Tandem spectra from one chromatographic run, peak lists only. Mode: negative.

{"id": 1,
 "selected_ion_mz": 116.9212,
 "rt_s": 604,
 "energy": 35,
 "mass": [100.9255,99.9254],
 "i": [5.0,100.0]}

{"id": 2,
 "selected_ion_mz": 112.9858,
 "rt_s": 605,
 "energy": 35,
 "mass": [112.9852,68.9954],
 "i": [3.4,100.0]}

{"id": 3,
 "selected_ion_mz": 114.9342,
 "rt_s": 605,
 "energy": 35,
 "mass": [114.9335,97.9308,68.9954,66.9986],
 "i": [90.5,100.0,6.1,2.6]}

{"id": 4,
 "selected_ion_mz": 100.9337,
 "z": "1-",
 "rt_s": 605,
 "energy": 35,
 "mass": [89.0970,88.9009,84.9307,83.9306,51.9120],
 "i": [5.1,6.4,100.0,8.7,5.7]}

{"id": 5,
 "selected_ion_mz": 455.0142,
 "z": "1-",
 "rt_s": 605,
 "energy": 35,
 "mass": [455.0181,415.0024,414.9745,394.9917,374.9869,354.9794,351.0046,330.9977,328.9820,326.9862,310.9913,304.9824,290.9851,240.9891],
 "i": [19.4,12.8,17.9,23.5,29.0,22.6,22.7,69.3,17.2,21.9,79.0,17.8,100.0,11.3]}

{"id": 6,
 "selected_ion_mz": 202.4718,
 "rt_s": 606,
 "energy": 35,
 "mass": [182.9869,154.9918,119.0112,117.9282,116.9952,116.9280,105.0521,100.9330,100.9254,99.9252,61.9879,52.9502],
 "i": [26.3,11.2,6.9,15.2,46.8,100.0,4.9,19.3,7.8,13.0,5.4,4.8]}

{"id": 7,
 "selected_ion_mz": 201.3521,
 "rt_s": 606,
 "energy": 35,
 "mass": [195.2257,181.0078,180.9910,172.9130,161.0013,160.9852,148.1076,132.9901,116.9281,99.9254,94.9937,76.8717,70.8780],
 "i": [3.7,3.9,5.0,4.0,6.7,7.2,4.1,6.9,100.0,40.2,6.7,4.1,3.3]}

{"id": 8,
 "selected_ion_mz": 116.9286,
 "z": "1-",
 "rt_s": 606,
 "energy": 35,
 "mass": [116.9280,100.9254,99.9253],
 "i": [92.3,4.4,100.0]}

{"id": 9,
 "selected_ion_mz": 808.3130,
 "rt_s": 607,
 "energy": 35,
 "mass": [663.7834,439.6821,298.2596,260.0456,170.0021,162.0958,142.8220,95.9532],
 "i": [100.0,91.4,95.0,87.1,75.7,72.2,68.9,58.3]}

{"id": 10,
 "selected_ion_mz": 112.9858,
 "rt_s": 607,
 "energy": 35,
 "mass": [112.9853,68.9954],
 "i": [3.0,100.0]}

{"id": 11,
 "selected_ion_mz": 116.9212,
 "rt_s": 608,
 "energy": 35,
 "mass": [100.9255,99.9254],
 "i": [5.3,100.0]}

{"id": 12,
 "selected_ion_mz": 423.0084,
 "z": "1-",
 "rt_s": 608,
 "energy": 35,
 "mass": [403.0027,402.9750,382.9931,362.9856,343.0004,342.9800,339.0037,334.9916,318.9983,314.9858,298.9917,292.9823,278.9849,266.9848],
 "i": [20.4,13.5,17.6,34.1,16.6,37.0,15.6,19.1,28.5,32.9,77.0,14.4,100.0,20.4]}

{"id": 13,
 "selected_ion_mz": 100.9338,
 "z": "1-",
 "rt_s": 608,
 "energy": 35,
 "mass": [100.9331,83.9304],
 "i": [100.0,39.1]}

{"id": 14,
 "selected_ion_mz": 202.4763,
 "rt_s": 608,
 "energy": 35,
 "mass": [182.9869,174.1462,170.0092,168.8582,154.9922,117.9281,116.9953,116.9280,109.1447,100.9332,100.9253,99.9254,56.9929],
 "i": [27.9,5.4,5.2,5.2,18.8,8.4,56.7,100.0,4.9,28.5,6.1,19.2,5.8]}

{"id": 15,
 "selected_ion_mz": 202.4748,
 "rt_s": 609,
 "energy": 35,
 "mass": [183.0065,182.9870,171.9715,154.9925,117.9282,116.9953,116.9281,100.9333,99.9254,81.0215,78.9990,68.9980],
 "i": [5.2,23.5,5.7,14.3,15.2,54.6,100.0,19.3,19.9,5.5,5.0,5.0]}

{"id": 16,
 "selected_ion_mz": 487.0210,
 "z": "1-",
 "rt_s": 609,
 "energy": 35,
 "mass": [487.0176,386.9865,366.9784,363.0045,342.9975,340.9826,322.9916,320.9959,316.9813,314.9843,302.9855,272.9947,266.9853,216.9890],
 "i": [21.2,9.4,10.2,34.8,53.7,13.8,100.0,8.8,20.5,9.5,84.2,8.5,14.4,9.5]}

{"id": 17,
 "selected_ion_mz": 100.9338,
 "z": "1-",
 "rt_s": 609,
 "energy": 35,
 "mass": [84.9306,83.9305,74.0246,58.0220],
 "i": [100.0,6.1,5.3,4.5]}

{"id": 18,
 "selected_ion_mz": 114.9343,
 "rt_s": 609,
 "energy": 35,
 "mass": [114.9336,97.9309,68.9954],
 "i": [68.8,100.0,4.8]}

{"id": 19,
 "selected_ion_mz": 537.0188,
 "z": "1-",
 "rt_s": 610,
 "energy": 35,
 "mass": [537.0168,433.0086,416.9754,413.0006,392.9951,372.9883,352.9823,322.9919,302.9856,264.9894,228.1997,217.9871,199.1482,181.7818],
 "i": [12.5,7.4,7.1,23.5,47.6,67.8,100.0,12.6,13.5,8.1,8.4,8.0,6.3,6.0]}

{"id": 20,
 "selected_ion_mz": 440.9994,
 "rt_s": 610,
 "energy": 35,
 "mass": [440.9969,420.9896,400.9824,380.9763,360.9898,356.9943,352.9822,340.9838,336.9883,332.9949,316.9819,314.9853,268.9848,266.9851],
 "i": [26.8,18.8,24.0,19.5,15.1,15.5,12.5,18.6,51.4,9.3,100.0,11.4,8.7,35.4]}

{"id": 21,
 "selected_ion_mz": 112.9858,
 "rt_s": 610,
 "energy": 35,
 "mass": [112.9851,68.9954],
 "i": [2.8,100.0]}

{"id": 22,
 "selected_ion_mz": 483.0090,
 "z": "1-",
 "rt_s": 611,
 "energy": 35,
 "mass": [483.0082,402.9795,379.0002,362.9864,358.9928,356.9753,342.9802,338.9857,318.9799,299.0096,290.9847,279.0040,272.9945,252.9892],
 "i": [20.7,31.7,23.4,24.9,43.3,21.2,22.4,90.2,100.0,24.5,80.6,28.1,23.2,21.6]}

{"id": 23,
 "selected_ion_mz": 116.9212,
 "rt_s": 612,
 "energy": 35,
 "mass": [100.9255,99.9254],
 "i": [5.5,100.0]}

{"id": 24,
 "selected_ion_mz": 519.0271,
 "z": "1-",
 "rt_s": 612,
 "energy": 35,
 "mass": [519.0293,498.9795,415.0168,398.9867,395.0096,394.9720,375.0037,354.9978,348.9865,334.9918,328.9823,314.9856,272.0325,266.9855],
 "i": [11.9,16.1,16.7,16.6,36.5,18.9,74.1,94.4,11.3,100.0,25.8,95.8,13.2,13.0]}

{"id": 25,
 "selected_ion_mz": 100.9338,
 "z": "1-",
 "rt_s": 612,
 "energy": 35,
 "mass": [100.9333,83.9305],
 "i": [100.0,44.2]}

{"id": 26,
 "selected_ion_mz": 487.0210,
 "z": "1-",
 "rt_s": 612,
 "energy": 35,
 "mass": [487.0209,427.0021,383.0090,382.9721,366.9794,363.0039,342.9977,340.9824,322.9917,316.9821,302.9854,290.9863,272.9940,266.9853],
 "i": [16.2,11.1,13.0,10.5,9.6,33.0,57.1,16.4,100.0,19.8,94.0,9.0,10.3,16.9]}

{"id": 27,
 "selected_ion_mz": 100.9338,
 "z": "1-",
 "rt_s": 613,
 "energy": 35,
 "mass": [84.9307,75.9413,58.0295],
 "i": [100.0,4.2,5.8]}

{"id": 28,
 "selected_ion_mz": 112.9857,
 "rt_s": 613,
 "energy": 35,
 "mass": [112.9851,68.9954],
 "i": [3.3,100.0]}

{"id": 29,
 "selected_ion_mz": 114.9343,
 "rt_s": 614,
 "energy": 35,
 "mass": [114.9336,97.9309,68.9954],
 "i": [82.4,100.0,3.0]}

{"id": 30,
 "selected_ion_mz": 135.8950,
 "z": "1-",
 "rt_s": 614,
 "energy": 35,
 "mass": [135.8943,107.9555,100.9256,98.0209],
 "i": [100.0,2.8,27.3,3.5]}

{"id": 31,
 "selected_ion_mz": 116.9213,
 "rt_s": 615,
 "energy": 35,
 "mass": [100.9255,99.9254],
 "i": [4.3,100.0]}

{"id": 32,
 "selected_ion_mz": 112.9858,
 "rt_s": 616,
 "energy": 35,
 "mass": [112.9852,68.9954],
 "i": [3.1,100.0]}

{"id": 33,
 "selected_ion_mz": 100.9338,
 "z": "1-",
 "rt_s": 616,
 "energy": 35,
 "mass": [100.9332,83.9305],
 "i": [100.0,43.5]}

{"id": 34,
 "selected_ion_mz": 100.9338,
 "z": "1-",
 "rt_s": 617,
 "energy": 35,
 "mass": [99.1269,84.9306,74.8801,58.0295,53.0520],
 "i": [4.6,100.0,6.2,5.5,5.3]}

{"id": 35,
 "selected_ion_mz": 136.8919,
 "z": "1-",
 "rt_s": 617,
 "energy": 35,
 "mass": [136.8912,116.9952,99.9254,93.0342,66.9985,52.0588,51.9007,51.0436],
 "i": [100.0,11.3,27.4,20.2,5.3,3.1,3.4,3.1]}

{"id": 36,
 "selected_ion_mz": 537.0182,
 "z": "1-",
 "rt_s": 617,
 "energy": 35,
 "mass": [497.0025,433.0079,416.9798,413.0009,410.9912,406.1977,392.9948,376.9828,372.9884,352.9824,322.9930,302.9856,275.7271,145.1663],
 "i": [5.9,5.7,6.6,23.9,5.8,6.0,42.9,6.7,74.7,100.0,11.3,11.0,5.5,5.5]}

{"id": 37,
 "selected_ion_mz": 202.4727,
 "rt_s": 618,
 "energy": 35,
 "mass": [191.1970,182.9870,154.9922,132.9900,117.9284,116.9953,116.9280,100.9333,100.9256,99.9254,90.0032,80.0979,73.9478,64.0836],
 "i": [5.1,36.2,21.8,6.8,10.2,55.1,100.0,24.1,8.6,19.3,4.8,5.6,5.1,4.9]}

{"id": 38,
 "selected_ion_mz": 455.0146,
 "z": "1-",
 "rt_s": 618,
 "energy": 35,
 "mass": [455.0150,435.0082,415.0019,394.9942,374.9871,354.9808,351.0050,330.9984,328.9828,326.9857,310.9923,304.9830,290.9857,278.9857],
 "i": [17.4,16.7,19.4,24.9,33.0,28.4,24.6,60.3,24.7,19.1,70.2,23.9,100.0,17.7]}

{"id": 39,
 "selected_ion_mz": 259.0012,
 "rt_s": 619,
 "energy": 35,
 "mass": [259.0002,238.9934,236.1872,230.9862,218.9870,210.9986,198.9997,195.0047,192.9890,190.9928,174.9981,154.9921,142.9920,68.9953],
 "i": [29.5,23.3,10.5,18.9,22.6,10.5,12.0,12.0,25.1,23.7,60.0,100.0,9.2,11.7]}

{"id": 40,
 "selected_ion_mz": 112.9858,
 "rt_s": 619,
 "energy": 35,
 "mass": [112.9852,68.9954],
 "i": [3.1,100.0]}

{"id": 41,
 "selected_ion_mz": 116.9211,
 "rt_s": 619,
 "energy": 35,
 "mass": [100.9255,99.9254],
 "i": [5.2,100.0]}

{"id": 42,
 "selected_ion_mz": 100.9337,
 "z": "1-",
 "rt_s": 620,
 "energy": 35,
 "mass": [100.9331,83.9304],
 "i": [100.0,42.7]}

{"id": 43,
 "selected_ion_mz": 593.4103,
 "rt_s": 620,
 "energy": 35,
 "mass": [547.4025,389.0038,368.9970,350.9403,322.9919,321.1911,149.1662,74.0701],
 "i": [100.0,57.3,38.7,33.3,39.0,63.5,32.6,25.2]}

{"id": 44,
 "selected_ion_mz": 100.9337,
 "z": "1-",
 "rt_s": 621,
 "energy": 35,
 "mass": [84.9307,83.9306,73.9563],
 "i": [100.0,5.5,4.2]}

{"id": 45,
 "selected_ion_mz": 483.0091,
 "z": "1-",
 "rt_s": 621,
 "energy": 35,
 "mass": [402.9797,378.9995,358.9923,339.0233,338.9865,330.9984,319.0163,318.9802,310.9921,299.0106,290.9851,288.9897,279.0034,272.9939],
 "i": [40.3,47.5,83.4,21.6,80.8,19.9,26.8,100.0,21.4,29.5,65.4,19.1,22.2,25.0]}

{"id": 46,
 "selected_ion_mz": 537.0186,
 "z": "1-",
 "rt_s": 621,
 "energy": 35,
 "mass": [537.0178,523.6814,433.0090,413.0012,392.9947,372.9887,352.9823,350.9842,322.9921,313.0080,302.9852,171.0057,143.9988,74.0105],
 "i": [12.7,6.8,7.4,24.1,33.6,53.2,100.0,7.3,11.1,6.8,8.3,6.6,7.1,6.8]}

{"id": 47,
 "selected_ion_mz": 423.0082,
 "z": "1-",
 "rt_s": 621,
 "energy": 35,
 "mass": [423.0101,402.9783,382.9939,362.9868,342.9806,339.0059,318.9979,316.9824,314.9852,302.9866,298.9920,279.0006,278.9853,266.9870],
 "i": [30.9,22.1,37.8,39.0,41.1,20.3,46.6,32.7,27.1,20.6,83.7,17.8,100.0,26.7]}

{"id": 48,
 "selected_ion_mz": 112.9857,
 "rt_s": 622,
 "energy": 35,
 "mass": [112.9850,68.9953],
 "i": [2.9,100.0]}

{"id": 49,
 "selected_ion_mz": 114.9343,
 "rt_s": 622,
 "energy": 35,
 "mass": [114.9337,97.9309,71.0135,68.9954,66.9987],
 "i": [100.0,98.2,2.4,9.5,2.9]}

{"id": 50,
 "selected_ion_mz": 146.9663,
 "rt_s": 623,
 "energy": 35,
 "mass": [126.9999,118.9266,102.9375,102.9316,101.9333,101.9239,100.9333,99.9257,99.0048,85.9289,84.9384,78.9987,68.9954,61.9880],
 "i": [2.1,2.6,21.8,100.0,4.5,9.8,28.3,2.3,2.9,4.3,10.1,2.9,10.5,91.7]}

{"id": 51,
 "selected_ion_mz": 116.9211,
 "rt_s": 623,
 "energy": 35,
 "mass": [100.9255,99.9254],
 "i": [6.0,100.0]}

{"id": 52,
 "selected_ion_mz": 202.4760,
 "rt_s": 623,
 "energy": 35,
 "mass": [182.9868,171.1033,154.9920,117.9281,116.9952,116.9280,100.9331,100.9255,99.9253,76.0904,71.0661],
 "i": [25.0,5.1,18.9,16.9,64.8,100.0,16.7,7.6,19.9,4.2,4.6]}

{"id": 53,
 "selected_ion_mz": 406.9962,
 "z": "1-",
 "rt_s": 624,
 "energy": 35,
 "mass": [366.9990,366.9791,346.9920,326.9853,318.9797,316.9818,290.9848,282.9798,254.9854,232.9834,216.9881,190.9928,180.9892,92.9954],
 "i": [30.8,100.0,69.9,90.7,39.0,39.3,24.5,31.9,31.3,35.2,30.1,50.0,23.9,28.3]}

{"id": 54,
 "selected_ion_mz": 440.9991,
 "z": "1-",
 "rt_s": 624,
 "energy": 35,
 "mass": [440.9977,420.9892,400.9840,380.9770,360.9894,356.9963,352.9836,341.0045,340.9834,336.9886,317.0020,316.9826,314.9856,266.9854],
 "i": [34.6,19.8,26.5,29.1,11.1,18.2,18.3,11.3,25.9,46.5,12.7,100.0,13.2,36.1]}

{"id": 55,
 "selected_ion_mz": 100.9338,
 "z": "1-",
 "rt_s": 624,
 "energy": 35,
 "mass": [100.9332,83.9305],
 "i": [100.0,39.1]}

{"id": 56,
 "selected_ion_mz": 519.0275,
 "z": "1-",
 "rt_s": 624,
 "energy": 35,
 "mass": [519.0300,438.9786,434.9859,418.9945,414.9796,395.0104,394.9734,375.0040,366.9785,354.9980,334.9921,328.9828,314.9856,278.9858],
 "i": [20.1,16.6,12.6,17.6,13.4,42.2,16.0,83.0,13.6,100.0,75.6,44.8,78.2,14.9]}

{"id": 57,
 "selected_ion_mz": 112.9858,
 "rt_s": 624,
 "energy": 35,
 "mass": [112.9852,68.9954],
 "i": [3.2,100.0]}

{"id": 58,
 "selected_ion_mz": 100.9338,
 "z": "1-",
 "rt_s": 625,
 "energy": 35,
 "mass": [84.9305,80.9186,71.0677],
 "i": [100.0,5.1,5.3]}

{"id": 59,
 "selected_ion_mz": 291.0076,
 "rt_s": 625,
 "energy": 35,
 "mass": [291.0050,270.9992,270.9810,250.9930,242.9888,230.9871,222.9822,207.0042,204.9884,186.9982,166.9918,154.9918,116.9952,92.9953],
 "i": [18.9,20.1,18.5,28.5,9.9,9.8,10.6,42.6,23.1,100.0,68.1,10.2,36.2,10.5]}

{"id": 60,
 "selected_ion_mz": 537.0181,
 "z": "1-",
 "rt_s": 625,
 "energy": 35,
 "mass": [537.0175,416.9782,413.0002,392.9944,372.9882,352.9820,350.9852,330.9824,324.9897,322.9912,302.9857,213.7729,109.0972,86.0315],
 "i": [8.0,8.3,28.0,39.1,68.8,100.0,8.1,7.8,12.6,7.5,15.7,6.0,8.9,6.7]}

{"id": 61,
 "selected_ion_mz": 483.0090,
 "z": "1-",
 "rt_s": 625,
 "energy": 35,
 "mass": [483.0085,422.9857,402.9785,382.9925,378.9986,358.9926,338.9861,319.0160,318.9799,310.9918,299.0104,298.9924,290.9853,279.0043],
 "i": [32.9,29.4,46.4,27.3,50.5,82.5,100.0,22.9,97.3,32.2,24.0,21.5,82.6,24.2]}

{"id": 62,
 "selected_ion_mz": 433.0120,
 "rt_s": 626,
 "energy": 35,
 "mass": [412.9795,392.9980,392.9736,372.9900,352.9823,332.9966,329.0027,328.9827,326.9860,308.9963,306.9804,288.9897,268.9834,240.9891],
 "i": [26.6,27.8,26.1,58.3,100.0,33.5,40.7,31.2,33.5,55.4,43.0,85.0,66.2,40.1]}

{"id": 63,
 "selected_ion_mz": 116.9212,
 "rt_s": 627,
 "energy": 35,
 "mass": [100.9254,99.9253],
 "i": [5.3,100.0]}

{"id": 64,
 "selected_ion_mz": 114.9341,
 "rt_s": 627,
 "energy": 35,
 "mass": [114.9335,97.9308,74.0859,68.9954,66.9985],
 "i": [97.5,100.0,2.0,8.4,3.0]}

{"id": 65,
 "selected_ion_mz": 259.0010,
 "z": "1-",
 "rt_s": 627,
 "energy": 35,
 "mass": [258.9996,238.9929,230.9852,219.0043,218.9873,195.8272,195.0045,192.9889,190.9927,174.9981,154.9921,142.9921,140.9953,104.9952],
 "i": [13.9,25.1,12.0,11.8,18.4,10.1,11.2,30.1,20.0,62.5,100.0,13.1,12.8,9.7]}

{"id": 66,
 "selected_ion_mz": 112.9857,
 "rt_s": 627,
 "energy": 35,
 "mass": [112.9851,68.9954],
 "i": [3.4,100.0]}

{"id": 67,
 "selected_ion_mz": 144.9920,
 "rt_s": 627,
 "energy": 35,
 "mass": [116.9281,100.9332,99.9255,83.9305],
 "i": [3.6,100.0,11.0,3.2]}

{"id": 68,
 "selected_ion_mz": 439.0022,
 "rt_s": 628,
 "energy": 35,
 "mass": [439.0013,418.9919,398.9862,378.9996,378.9789,358.9919,354.9789,338.9856,330.9812,314.9862,294.9799,266.9852,228.9890,216.9890],
 "i": [41.3,38.4,42.8,36.5,100.0,48.4,26.8,46.6,24.5,40.0,34.4,57.8,24.0,24.5]}

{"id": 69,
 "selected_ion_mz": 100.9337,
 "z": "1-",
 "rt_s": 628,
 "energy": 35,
 "mass": [100.9331,83.9304],
 "i": [100.0,41.9]}

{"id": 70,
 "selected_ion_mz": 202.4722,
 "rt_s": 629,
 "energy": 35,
 "mass": [182.9868,167.0890,154.9922,119.0109,117.9282,116.9953,116.9280,100.9333,100.9256,99.9253,99.0049,92.9953,66.0937,61.9880],
 "i": [27.7,4.4,17.2,11.0,13.8,61.5,100.0,18.3,8.9,14.1,5.7,4.2,4.4,4.6]}

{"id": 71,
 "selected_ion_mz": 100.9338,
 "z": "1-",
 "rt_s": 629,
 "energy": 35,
 "mass": [94.5892,84.9307,83.9304,83.4658,77.2024,76.5504,74.5947,53.6356],
 "i": [5.1,100.0,7.0,5.5,5.6,5.5,4.8,5.1]}

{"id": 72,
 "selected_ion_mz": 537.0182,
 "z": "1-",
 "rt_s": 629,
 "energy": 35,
 "mass": [517.0104,489.2290,456.9891,436.9823,433.0070,416.9754,413.0011,392.9947,372.9888,352.9825,322.9926,320.9966,302.9854,290.9848],
 "i": [8.0,9.0,8.5,9.7,9.4,8.0,24.5,49.8,68.2,100.0,8.5,7.9,18.0,8.5]}

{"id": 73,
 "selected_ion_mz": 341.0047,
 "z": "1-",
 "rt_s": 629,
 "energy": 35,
 "mass": [341.0038,320.9965,320.9770,300.9898,292.9836,280.9836,272.9952,260.9964,257.0014,254.9850,252.9882,236.9949,216.9884,192.9892],
 "i": [21.4,26.8,30.5,43.0,18.1,46.9,14.5,16.5,26.2,40.3,28.9,66.0,100.0,14.5]}

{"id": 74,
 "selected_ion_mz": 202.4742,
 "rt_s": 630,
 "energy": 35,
 "mass": [182.9868,154.9919,143.9663,139.1718,119.0458,119.0111,117.9281,116.9953,116.9280,100.9333,100.9258,99.9253],
 "i": [29.6,16.9,4.7,4.6,4.8,5.3,18.6,55.9,100.0,16.6,7.7,23.7]}

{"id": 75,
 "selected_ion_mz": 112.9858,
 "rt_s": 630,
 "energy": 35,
 "mass": [112.9851,68.9953],
 "i": [3.2,100.0]}

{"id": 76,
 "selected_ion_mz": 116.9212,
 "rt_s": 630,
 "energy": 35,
 "mass": [100.9255,99.9254],
 "i": [6.5,100.0]}

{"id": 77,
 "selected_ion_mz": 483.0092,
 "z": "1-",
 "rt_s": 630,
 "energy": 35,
 "mass": [422.9854,402.9792,382.9936,378.9990,358.9928,338.9867,319.0171,318.9804,299.0110,290.9856,279.0041,272.9947,266.9857,252.9890],
 "i": [43.6,51.3,23.7,31.6,77.1,79.1,28.2,100.0,24.7,83.1,38.9,23.8,24.5,27.6]}

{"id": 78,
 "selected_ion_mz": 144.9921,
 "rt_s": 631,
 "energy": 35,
 "mass": [116.9282,100.9333,99.9256,83.9306],
 "i": [3.5,100.0,11.1,3.5]}

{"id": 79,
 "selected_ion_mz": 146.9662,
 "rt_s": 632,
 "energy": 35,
 "mass": [118.9264,102.9375,102.9315,101.9333,101.9237,100.9332,99.9252,85.9289,84.9383,78.9988,68.9954,61.9880],
 "i": [3.4,19.7,83.5,3.9,9.0,25.0,3.5,2.5,9.2,2.1,10.1,100.0]}

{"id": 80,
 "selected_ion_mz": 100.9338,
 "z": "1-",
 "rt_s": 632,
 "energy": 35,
 "mass": [100.9332,83.9305],
 "i": [100.0,42.2]}

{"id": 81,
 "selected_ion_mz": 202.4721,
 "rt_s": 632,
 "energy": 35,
 "mass": [193.1777,182.9872,170.0886,154.9923,136.1658,117.9284,116.9954,116.9282,106.1180,104.9956,100.9333,100.9257,99.9255,66.9986],
 "i": [3.8,28.7,3.7,17.7,4.2,12.8,51.6,100.0,3.5,3.5,14.6,5.0,17.4,4.8]}

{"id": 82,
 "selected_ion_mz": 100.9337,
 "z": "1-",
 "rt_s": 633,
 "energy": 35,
 "mass": [84.9307,73.9734,58.0296,57.0342],
 "i": [100.0,4.6,5.5,4.8]}

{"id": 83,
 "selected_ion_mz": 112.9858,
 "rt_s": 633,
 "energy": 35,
 "mass": [112.9851,68.9954],
 "i": [2.8,100.0]}

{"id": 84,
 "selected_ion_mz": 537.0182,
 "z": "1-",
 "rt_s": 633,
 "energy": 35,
 "mass": [537.0220,520.3047,517.0096,476.9964,433.0047,413.0018,392.9951,391.9914,372.9886,352.9826,348.9899,330.9792,322.9922,302.9865],
 "i": [20.6,9.3,9.1,12.0,11.5,38.4,59.7,9.1,78.4,100.0,10.0,9.5,9.8,10.4]}

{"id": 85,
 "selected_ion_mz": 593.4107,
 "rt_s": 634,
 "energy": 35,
 "mass": [567.0490,554.3730,547.4028,388.9825,352.9818,339.6757,321.1922,255.9532,137.1205,127.8598,119.0773,100.9537,99.8789,75.0554],
 "i": [49.5,46.7,100.0,73.7,60.3,46.9,71.7,52.0,46.9,41.0,40.2,41.1,41.1,50.8]}

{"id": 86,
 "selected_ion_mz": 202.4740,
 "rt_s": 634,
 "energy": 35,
 "mass": [182.9872,156.8460,154.9924,132.9905,119.0108,117.9283,116.9954,116.9281,101.1145,100.9334,100.9255,99.9255,99.0049,65.9669],
 "i": [36.2,4.6,22.9,5.9,6.8,20.5,61.1,100.0,5.4,20.9,5.9,15.7,5.7,4.4]}

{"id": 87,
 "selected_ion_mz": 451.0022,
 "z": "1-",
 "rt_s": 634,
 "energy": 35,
 "mass": [451.0032,430.9926,410.9857,391.0005,390.9790,350.9866,346.9928,340.9821,326.9865,306.9805,298.9920,287.0109,278.9852,240.9886],
 "i": [38.4,33.3,46.3,30.9,63.3,41.5,57.0,23.6,72.0,100.0,29.5,27.4,50.9,25.6]}

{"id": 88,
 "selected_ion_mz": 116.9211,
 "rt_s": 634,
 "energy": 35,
 "mass": [100.9255,99.9254],
 "i": [5.6,100.0]}

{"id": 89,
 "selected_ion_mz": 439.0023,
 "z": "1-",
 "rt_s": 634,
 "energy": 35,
 "mass": [398.9862,378.9789,358.9927,354.9787,338.9858,334.9927,330.9808,314.9870,294.9805,290.9869,266.9857,248.9949,228.9893,216.9887],
 "i": [70.3,100.0,47.5,23.2,53.2,25.6,33.8,34.2,35.7,22.9,55.6,23.8,26.1,33.4]}

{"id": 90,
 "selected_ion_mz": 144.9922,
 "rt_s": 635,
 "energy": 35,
 "mass": [116.9282,100.9333,99.9256,83.9306],
 "i": [3.4,100.0,11.0,3.3]}

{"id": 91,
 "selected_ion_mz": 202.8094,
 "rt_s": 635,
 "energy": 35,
 "mass": [182.9870,154.9922,117.9284,116.9954,108.9004,102.9894,100.9333,80.0583,75.0047],
 "i": [61.0,42.5,21.8,100.0,8.6,7.7,26.7,8.5,8.1]}

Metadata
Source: Homo sapiens
MS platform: Thermo Orbitrap Fusion Lumos Tribrid
Sample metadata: clinical group: leukemia; material: pre-infusion CD19 CAR-T cells; method: reversed-phase negative mode; sample source: CAR-T cells; outcome: Long term responders
Dataset: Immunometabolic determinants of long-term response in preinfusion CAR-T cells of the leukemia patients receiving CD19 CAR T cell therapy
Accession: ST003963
